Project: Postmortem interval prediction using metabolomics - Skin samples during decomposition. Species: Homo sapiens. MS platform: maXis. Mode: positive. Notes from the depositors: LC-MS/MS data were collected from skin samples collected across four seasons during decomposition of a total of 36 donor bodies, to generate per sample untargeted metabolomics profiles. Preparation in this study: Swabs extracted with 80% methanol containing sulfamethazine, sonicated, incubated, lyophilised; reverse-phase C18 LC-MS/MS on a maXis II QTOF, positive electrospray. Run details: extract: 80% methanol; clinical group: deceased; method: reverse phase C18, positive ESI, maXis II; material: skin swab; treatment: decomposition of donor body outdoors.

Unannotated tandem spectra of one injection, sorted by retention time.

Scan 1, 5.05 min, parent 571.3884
big peaks: m/z 569.3285
mid-size peaks: m/z 107.0890 / 125.0920 / 130.0702 / 183.1021 / 227.1202 / 238.1548 / 261.1112 / 287.1457 / 295.1625 / 306.1353 / 328.1464 / 333.1737 / 337.0978 / 349.1596 / 353.2232 / 361.2178 / 365.1066 / 389.3069 / 448.2646 / 459.3027 / 468.2957 / 553.3448 / 553.3854 / 555.3358 / 559.0744 / 568.3323 / 569.2101
small peaks: m/z 80.0633 / 182.0842 / 244.1868 / 261.0461 / 317.0826 / 372.1834 / 396.2769 / 420.2908

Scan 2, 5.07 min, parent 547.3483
big peaks: m/z 337.1064
mid-size peaks: m/z 89.0524 / 97.0315 / 133.0890 / 145.1270 / 163.0775 / 172.0934 / 184.0709 / 226.1324 / 233.0814 / 234.1342 / 262.1029 / 337.0102 / 338.1127 / 359.2502 / 360.2466 / 387.2315 / 394.2418 / 468.2977 / 529.2783 / 529.3124 / 529.3384 / 530.3455 / 545.2335 / 545.3038 / 545.3421 / 545.3846
small peaks: m/z 119.0874 / 234.0901 / 277.1515 / 282.1673 / 308.1896 / 388.2300 / 395.1435 / 471.1896 / 533.2642

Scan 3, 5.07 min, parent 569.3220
big peaks: m/z 569.3222
mid-size peaks: m/z 117.0660 / 133.0980 / 143.1021 / 145.1018 / 153.1315 / 159.0789 / 168.1096 / 181.0345 / 191.1098 / 199.1327 / 218.1054 / 237.0933 / 244.0894 / 249.0398 / 258.1223 / 261.1006 / 277.0608 / 277.1698 / 294.1878 / 301.1212 / 324.2177 / 327.2078 / 329.1967 / 333.2142 / 344.0961 / 359.1716 / 359.2391 / 421.2480 / 453.2063 / 459.2810 / 469.2029 / 469.2831 / 531.4048 / 553.4009 / 567.3544

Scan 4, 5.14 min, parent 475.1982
big peaks: m/z 163.0712
mid-size peaks: m/z 105.0358 / 117.0989 / 118.0820 / 132.0970 / 148.9997 / 149.0122 / 149.0282 / 149.0479 / 150.0269 / 173.1086 / 178.0752 / 205.1392 / 211.1652 / 227.1542 / 233.0593 / 233.0975 / 234.0860 / 234.1702 / 237.0362 / 247.1738 / 249.0221 / 252.1355 / 261.1038 / 262.1090 / 263.1093 / 281.1461 / 285.0476 / 285.1171 / 314.1650 / 319.2305 / 351.2193 / 353.2009 / 361.0840 / 415.2066 / 475.2024

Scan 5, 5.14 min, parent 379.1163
big peaks: m/z 99.0411 / 107.0875 / 109.1001 / 113.0621 / 121.0580 / 122.0900 / 149.0616 / 159.0408 / 168.0646 / 172.0619 / 209.1095 / 231.1483 / 245.1393 / 254.1380 / 319.2208 / 343.2293 / 343.2625 / 345.2016 / 377.2058
mid-size peaks: m/z 226.9174 / 268.0555 / 283.1197 / 326.1793 / 331.2124 / 363.2606 / 374.9273

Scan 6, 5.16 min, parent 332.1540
big peaks: m/z 149.0609
mid-size peaks: m/z 150.0657 / 279.2329
small peaks: m/z 115.0372 / 121.1055 / 123.1194 / 137.0494 / 150.0209 / 161.1380 / 172.1116 / 174.1283 / 195.0107 / 195.1285 / 206.1110 / 219.2002 / 243.2102 / 249.0491 / 264.2689 / 277.2203 / 278.2272 / 292.2013 / 302.1736 / 310.1101 / 315.0001 / 315.1122 / 315.1613 / 315.2448 / 327.1270

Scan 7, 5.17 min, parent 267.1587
big peaks: m/z 111.1196 / 167.1198 / 197.1222 / 221.1392 / 222.1891 / 249.1451
mid-size peaks: m/z 249.1824

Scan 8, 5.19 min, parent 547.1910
big peaks: m/z 337.0976 / 338.1150
mid-size peaks: m/z 261.1096 / 301.0993 / 545.3019 / 545.3325
small peaks: m/z 99.0803 / 165.1289 / 182.0589 / 189.0594 / 191.0732 / 229.1429 / 230.2480 / 233.0786 / 284.1501 / 303.1833 / 317.0998 / 320.1720 / 335.2162 / 337.2483 / 339.0617 / 354.1936 / 356.1917 / 385.2243 / 431.9381 / 443.3238 / 445.2894 / 473.2404 / 489.2812 / 507.1055 / 516.3080 / 525.3127 / 527.2854 / 544.2617 / 545.2520 / 545.3785

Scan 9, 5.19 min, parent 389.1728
big peaks: m/z 268.2669 / 269.2669 / 387.3680
mid-size peaks: m/z 161.0431 / 161.1063 / 177.0831 / 190.9622 / 203.0354 / 203.0517 / 208.9628 / 277.1074 / 313.1729 / 319.1821 / 333.1082 / 341.1262 / 343.1285 / 347.9992 / 351.2565 / 354.1752 / 360.1322 / 361.2305 / 364.1332 / 371.2002 / 371.2442 / 378.1631 / 382.9428 / 387.1994 / 387.2156
small peaks: m/z 282.3235

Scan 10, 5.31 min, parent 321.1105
big peaks: m/z 321.1118
mid-size peaks: m/z 301.2999 / 319.3000
small peaks: m/z 203.0256 / 217.1391 / 240.2254 / 275.1707 / 283.2888 / 287.1904 / 301.1872 / 303.0758 / 303.2032 / 319.1829 / 319.2125 / 319.2696

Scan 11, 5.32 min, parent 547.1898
big peaks: m/z 337.0992
mid-size peaks: m/z 233.0736 / 335.2262 / 338.1124 / 339.1104 / 545.3151 / 545.3555
small peaks: m/z 98.0664 / 163.0847 / 172.0837 / 177.0927 / 185.0775 / 189.1186 / 191.1053 / 195.0786 / 227.1381 / 229.9231 / 231.0540 / 231.1033 / 236.1219 / 261.0144 / 261.1049 / 261.1481 / 291.1645 / 303.1917 / 320.2377 / 335.1713 / 336.2141 / 336.9121 / 369.2027 / 405.2483 / 429.2608 / 432.2755 / 473.2915 / 515.1431 / 529.3256

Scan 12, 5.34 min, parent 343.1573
big peaks: m/z 163.0769
mid-size peaks: m/z 105.0274 / 106.0398 / 164.0778 / 341.1850
small peaks: m/z 91.0481 / 101.0177 / 141.1033 / 161.0401 / 163.1134 / 186.8728 / 187.0822 / 191.0969 / 201.1187 / 239.2480 / 245.1669 / 247.0851 / 270.1384 / 291.2281 / 305.2559 / 311.2411 / 321.0501 / 325.1980 / 341.2278 / 341.3324

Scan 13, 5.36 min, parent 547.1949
big peaks: m/z 337.1088 / 338.1088
mid-size peaks: m/z 233.0786 / 338.0738 / 545.3419 / 545.3832
small peaks: m/z 97.0318 / 115.9624 / 133.0766 / 150.0696 / 181.0549 / 191.1462 / 227.0670 / 234.0729 / 239.1128 / 267.1577 / 271.1412 / 291.1526 / 295.1496 / 299.2070 / 303.1850 / 327.2373 / 328.2184 / 335.1910 / 335.2325 / 337.1857 / 337.2438 / 339.1237 / 339.2563 / 376.3056 / 395.1851 / 431.2150 / 510.3052 / 527.0021 / 545.1927 / 545.2784

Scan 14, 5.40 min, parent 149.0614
big peaks: m/z 149.0610
mid-size peaks: m/z 105.0331
small peaks: m/z 95.0803 / 106.0409

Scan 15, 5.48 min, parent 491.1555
big peaks: m/z 149.0580 / 334.0922
mid-size peaks: m/z 105.0330 / 215.0220 / 267.0449 / 285.0689 / 335.1024 / 335.6667 / 345.0742 / 371.0786 / 372.0689 / 389.0903 / 475.0974 / 476.1035 / 476.1385
small peaks: m/z 160.9915 / 179.0078 / 197.0126 / 211.1504 / 241.0391 / 249.0413 / 266.1695 / 272.1710 / 319.0385 / 326.1507 / 332.1487 / 335.0763 / 335.1595 / 336.0911 / 373.2205 / 385.1771 / 389.0040 / 473.3069 / 475.3646 / 488.3267 / 489.3264

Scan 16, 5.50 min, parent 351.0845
big peaks: m/z 149.0611 / 351.0841
mid-size peaks: m/z 115.0835 / 126.0019 / 150.0504 / 151.0527 / 180.1015 / 214.9589 / 239.0714 / 261.2246 / 273.0858 / 285.0251 / 337.1643
small peaks: m/z 135.0806 / 147.1178 / 197.0167 / 199.1397 / 211.0619 / 237.1264 / 261.1963 / 293.1428 / 313.2710 / 331.2215 / 349.1631 / 349.2010 / 349.3170

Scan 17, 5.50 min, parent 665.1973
big peaks: m/z 337.1047
mid-size peaks: m/z 338.1054
small peaks: m/z 145.8869 / 149.0597 / 149.1000 / 179.1259 / 217.0251 / 231.0477 / 231.0948 / 234.1188 / 307.0267 / 329.2122 / 347.2228 / 348.1968 / 349.1943 / 349.2245 / 351.0829 / 351.1234 / 351.2080 / 352.0941 / 353.0611 / 353.2589 / 357.1966 / 368.1420 / 369.1933 / 373.2084 / 373.2287 / 374.2122 / 420.1478 / 447.2730 / 476.2806 / 485.0464 / 505.2305 / 525.2481 / 633.3190 / 662.3280

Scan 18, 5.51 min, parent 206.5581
big peaks: m/z 105.0375
mid-size peaks: m/z 81.0240 / 95.0883 / 105.0183 / 124.0798 / 147.1205 / 150.1136 / 161.1120 / 195.0456 / 203.0607 / 205.0571
small peaks: m/z 197.0056

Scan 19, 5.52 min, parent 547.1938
big peaks: m/z 337.1075
mid-size peaks: m/z 233.0758 / 338.0837
small peaks: m/z 108.9557 / 161.1377 / 205.0371 / 223.0971 / 226.0828 / 231.0141 / 231.1146 / 234.0820 / 235.0678 / 236.1635 / 252.0613 / 259.1003 / 269.0670 / 289.9833 / 306.1562 / 333.1369 / 337.0193 / 339.1126 / 347.2031 / 349.2104 / 380.2123 / 387.2419 / 435.1845 / 446.2916 / 450.2079 / 457.2463 / 514.2704 / 525.3626 / 527.3544 / 545.1132 / 545.1743 / 545.2680 / 545.3480

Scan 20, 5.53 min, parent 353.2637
big peaks: m/z 161.1298 / 243.2164 / 261.2196 / 335.2303 / 353.2635
mid-size peaks: m/z 95.0877 / 136.8885 / 149.0959 / 149.1300 / 159.1059 / 160.1162 / 163.1366 / 163.1518 / 165.1617 / 177.1510 / 179.1457 / 185.1241 / 187.1364 / 202.1685 / 218.1245 / 222.0578 / 230.1399 / 233.2126 / 243.1194 / 243.1814 / 249.1544 / 261.1665 / 262.2034 / 263.1024 / 263.2146 / 263.2423 / 309.1944 / 311.2250 / 330.1910 / 335.2599 / 351.2173

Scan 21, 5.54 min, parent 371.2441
big peaks: m/z 371.2395
mid-size peaks: m/z 149.0346 / 189.1121 / 369.2536
small peaks: m/z 97.0845 / 97.1058 / 105.0269 / 125.0984 / 127.1137 / 135.0609 / 135.0917 / 167.1470 / 171.0973 / 187.8760 / 189.8708 / 191.0012 / 213.1350 / 227.1330 / 231.0775 / 241.0838 / 267.0474 / 268.2616 / 277.1759 / 318.7731 / 319.0938 / 351.2542 / 355.1924 / 369.0603 / 369.1455

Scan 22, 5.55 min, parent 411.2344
big peaks: m/z 411.2286
mid-size peaks: m/z 191.1472 / 267.1216
small peaks: m/z 131.0950 / 133.0614 / 154.0968 / 183.1032 / 209.2313 / 243.2039 / 245.1093 / 253.1456 / 271.1835 / 275.0992 / 279.1997 / 313.1711 / 347.2744 / 355.2051 / 357.2825 / 359.2488 / 374.2460 / 391.2356 / 395.3221 / 409.1765 / 409.3434

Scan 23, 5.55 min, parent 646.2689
big peaks: m/z 149.0613 / 315.1223 / 337.0833 / 337.1075
mid-size peaks: m/z 317.1277 / 330.1690 / 331.1967 / 332.1234 / 332.1515 / 333.1975 / 335.2083 / 587.2399
small peaks: m/z 91.0527 / 106.0265 / 125.0971 / 150.0481 / 150.0764 / 188.1571 / 197.0343 / 212.9989 / 229.1427 / 277.1533 / 296.2016 / 313.2448 / 316.1152 / 329.1373 / 329.1708 / 331.2245 / 333.1595 / 338.1183 / 347.1830 / 371.2232 / 439.1729 / 552.2407 / 627.3127 / 644.3517

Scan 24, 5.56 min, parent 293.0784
big peaks: m/z 293.0783
small peaks: m/z 105.0116 / 109.1019 / 127.1113 / 149.0616 / 151.0655 / 151.1001 / 152.1006 / 165.1228 / 185.1216 / 205.1194 / 205.1616 / 215.0270 / 247.1581 / 259.1985 / 274.1884 / 275.1953 / 277.1882 / 291.1578 / 291.1922 / 291.2819

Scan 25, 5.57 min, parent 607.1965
big peaks: m/z 337.1065
mid-size peaks: m/z 337.0378 / 338.1069
small peaks: m/z 97.1011 / 149.0584 / 176.1581 / 181.1236 / 255.2073 / 261.0992 / 264.0710 / 266.1077 / 277.2182 / 278.1647 / 291.1211 / 291.1806 / 319.1931 / 322.1548 / 329.1964 / 336.9481 / 337.0135 / 337.2406 / 339.2482 / 365.1139 / 365.1528 / 366.1447 / 387.0578 / 387.2224 / 401.0913 / 413.0327 / 426.3538 / 430.2418 / 437.1908 / 467.2267 / 604.4507 / 605.2927 / 605.3737

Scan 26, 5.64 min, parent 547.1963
big peaks: m/z 337.1029
mid-size peaks: m/z 233.0803 / 338.1121
small peaks: m/z 139.1024 / 176.0450 / 177.1151 / 205.1214 / 231.1433 / 233.0414 / 233.1240 / 235.0331 / 239.1687 / 251.1681 / 261.1134 / 293.1273 / 336.9850 / 338.0164 / 339.1130 / 344.2626 / 370.1396 / 371.1815 / 383.7166 / 389.2670 / 403.1511 / 407.0717 / 431.3546 / 437.1255 / 451.1357 / 526.3174 / 531.3298 / 544.2860 / 545.1954 / 545.2484 / 545.2979 / 545.3366 / 545.4210

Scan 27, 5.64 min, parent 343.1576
big peaks: m/z 163.0771
mid-size peaks: m/z 105.0307 / 291.2756
small peaks: m/z 85.0184 / 106.0636 / 125.0915 / 162.9579 / 164.0870 / 165.0869 / 169.0691 / 222.0653 / 247.0825 / 263.2379 / 281.0264 / 287.1087 / 307.2717 / 323.1046 / 325.2109 / 325.2450 / 327.2951 / 341.2026 / 341.3322

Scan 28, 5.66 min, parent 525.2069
big peaks: m/z 525.2098
mid-size peaks: m/z 261.1060 / 261.1172 / 305.0977 / 409.1233
small peaks: m/z 105.0266 / 117.0891 / 121.0996 / 157.0852 / 158.0965 / 159.0995 / 163.0721 / 177.1164 / 191.0457 / 211.0678 / 223.1027 / 236.1248 / 245.0299 / 249.0552 / 253.1467 / 283.1755 / 284.1531 / 306.0304 / 306.1068 / 309.2103 / 313.2520 / 315.1100 / 338.2458 / 403.1715 / 404.1632 / 471.1953 / 471.2906 / 489.3760 / 511.3840 / 522.3698 / 523.3403

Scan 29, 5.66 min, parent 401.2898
big peaks: m/z 105.0379 / 147.0493 / 151.0221 / 163.0796 / 169.0458 / 179.9861 / 193.1235 / 198.9840 / 211.0731 / 217.1397 / 221.1327 / 224.1520 / 229.0610 / 235.1984 / 238.1483 / 263.0827 / 279.2379 / 282.2706 / 299.1538 / 347.1393 / 385.2027 / 389.1012 / 399.0732 / 399.2062 / 399.2361
mid-size peaks: m/z 276.9953 / 301.1149 / 345.1409 / 365.2744 / 367.2431 / 368.2645

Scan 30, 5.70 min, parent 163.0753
big peaks: m/z 163.0764
mid-size peaks: m/z 105.0348

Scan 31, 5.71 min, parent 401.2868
big peaks: m/z 401.2864
small peaks: m/z 134.0711 / 151.0989 / 163.0656 / 163.0853 / 179.0812 / 184.1714 / 192.9391 / 206.1310 / 207.0237 / 207.1377 / 211.1718 / 217.1551 / 219.0955 / 221.1149 / 223.1069 / 230.1509 / 239.1149 / 241.1286 / 282.2422 / 309.2467 / 315.0886 / 345.1462 / 355.3115 / 370.1837 / 371.0726 / 381.3035 / 382.2399 / 384.2786 / 385.1390 / 399.0559 / 399.0945 / 399.2631 / 399.3064

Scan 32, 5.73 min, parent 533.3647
big peaks: m/z 533.3669
mid-size peaks: m/z 531.3364
small peaks: m/z 105.0630 / 117.0582 / 128.0823 / 133.0853 / 163.0797 / 164.1035 / 179.1766 / 197.0003 / 207.0268 / 207.1045 / 223.1280 / 227.1704 / 232.1397 / 239.1687 / 245.1405 / 258.0838 / 261.0391 / 261.1198 / 285.1790 / 317.2152 / 342.1103 / 343.1524 / 357.1949 / 384.2920 / 389.1024 / 405.3193 / 415.2563 / 435.2014 / 463.2892 / 485.0742 / 513.3503 / 515.1533 / 518.3701 / 530.3643

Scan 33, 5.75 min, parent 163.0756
big peaks: m/z 163.0779
small peaks: m/z 91.0598 / 105.0135 / 105.0326 / 106.0328 / 119.0522 / 119.8449 / 121.0969 / 151.1351

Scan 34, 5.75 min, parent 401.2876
big peaks: m/z 401.2878
small peaks: m/z 105.0382 / 109.0661 / 117.0935 / 150.0660 / 161.1005 / 163.0569 / 177.0513 / 177.0918 / 190.1693 / 197.0096 / 204.0372 / 240.2167 / 241.2388 / 242.1606 / 249.1592 / 255.2079 / 264.0649 / 277.1889 / 300.1630 / 304.1955 / 308.2545 / 313.1773 / 331.1512 / 337.1315 / 343.1625 / 366.2872 / 369.2538 / 375.0692 / 379.1107 / 379.1790 / 381.3452 / 399.0685 / 399.1644 / 399.2854 / 399.3264

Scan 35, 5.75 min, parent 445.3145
big peaks: m/z 445.3133
small peaks: m/z 105.0347 / 132.1015 / 149.0683 / 149.1315 / 150.0090 / 165.1337 / 167.9314 / 171.0800 / 187.0786 / 202.1731 / 217.0260 / 233.0685 / 233.1199 / 237.2024 / 251.1258 / 252.1304 / 253.1870 / 270.1216 / 283.2003 / 300.1504 / 313.0838 / 352.2667 / 359.2094 / 394.2784 / 399.0500 / 421.0818 / 427.2714 / 428.2268 / 428.2787 / 429.2194 / 442.3154 / 443.2336 / 443.2956

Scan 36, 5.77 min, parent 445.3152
big peaks: m/z 445.3131
mid-size peaks: m/z 163.0727 / 175.0773 / 226.2123 / 227.0912 / 232.1750 / 235.1646 / 258.2823 / 313.2562 / 315.2168 / 316.1360 / 359.2281 / 427.2772 / 443.2838
small peaks: m/z 95.0155 / 136.0958 / 199.1099 / 205.0521 / 228.1011 / 237.1612 / 269.1476 / 285.0253 / 296.2277 / 299.0928 / 317.1353 / 319.1657 / 331.1874 / 343.2754 / 348.1822 / 391.1763 / 392.3147 / 398.2343 / 426.3555 / 437.3185 / 439.1185 / 442.0368

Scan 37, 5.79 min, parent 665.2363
big peaks: m/z 337.1057 / 351.1231
mid-size peaks: m/z 338.0947 / 338.1179 / 352.1262 / 663.4254
small peaks: m/z 87.0497 / 107.0748 / 125.0409 / 133.0820 / 145.0570 / 161.1185 / 177.1143 / 195.1275 / 199.0968 / 223.0968 / 223.1227 / 258.2709 / 259.1550 / 314.2167 / 337.0026 / 338.0594 / 339.1316 / 341.1832 / 344.1612 / 349.2453 / 351.0365 / 352.0780 / 353.0812 / 353.2371 / 355.1468 / 416.2479 / 435.3108 / 470.2725 / 487.3461 / 663.2723

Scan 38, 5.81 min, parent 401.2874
big peaks: m/z 296.2944 / 401.2867
mid-size peaks: m/z 399.3643
small peaks: m/z 109.1051 / 113.0910 / 149.1348 / 153.0929 / 164.0860 / 170.1152 / 176.1049 / 184.1273 / 205.0619 / 205.0819 / 216.9756 / 217.1772 / 240.2181 / 251.0491 / 272.1780 / 285.0572 / 285.1725 / 296.1990 / 297.2994 / 320.2634 / 330.2061 / 333.2456 / 338.2102 / 357.2633 / 363.1902 / 390.6633 / 399.0346 / 399.0975 / 399.1603 / 399.2026 / 399.2613 / 399.3028

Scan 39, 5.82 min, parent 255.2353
big peaks: m/z 199.1694 / 219.2147 / 237.1850 / 237.2228
mid-size peaks: m/z 95.0880 / 97.0617 / 97.0938 / 109.0975 / 111.1080 / 117.0696 / 123.1146 / 126.1042 / 129.0929 / 136.1190 / 137.1154 / 137.1418 / 143.0092 / 143.0752 / 146.1087 / 153.1344 / 163.0748 / 163.1177 / 163.1599 / 171.1439 / 171.1724 / 181.1582 / 185.1390 / 185.1609 / 191.0916 / 209.1858 / 210.1859 / 238.2269
small peaks: m/z 93.0693 / 139.1091 / 237.9828

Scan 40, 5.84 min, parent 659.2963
big peaks: m/z 345.1785
mid-size peaks: m/z 337.1032 / 346.1930
small peaks: m/z 95.0768 / 133.0848 / 184.0815 / 195.0995 / 205.1273 / 206.0844 / 228.0776 / 235.1213 / 237.0795 / 241.1055 / 261.1462 / 277.1758 / 289.1271 / 313.2217 / 319.2018 / 321.1275 / 333.2076 / 337.0560 / 338.1113 / 339.2574 / 341.2136 / 345.0577 / 346.1629 / 347.1874 / 350.1511 / 360.2589 / 365.1261 / 399.2827 / 468.7575 / 478.2434 / 551.2355 / 642.3890 / 657.4037
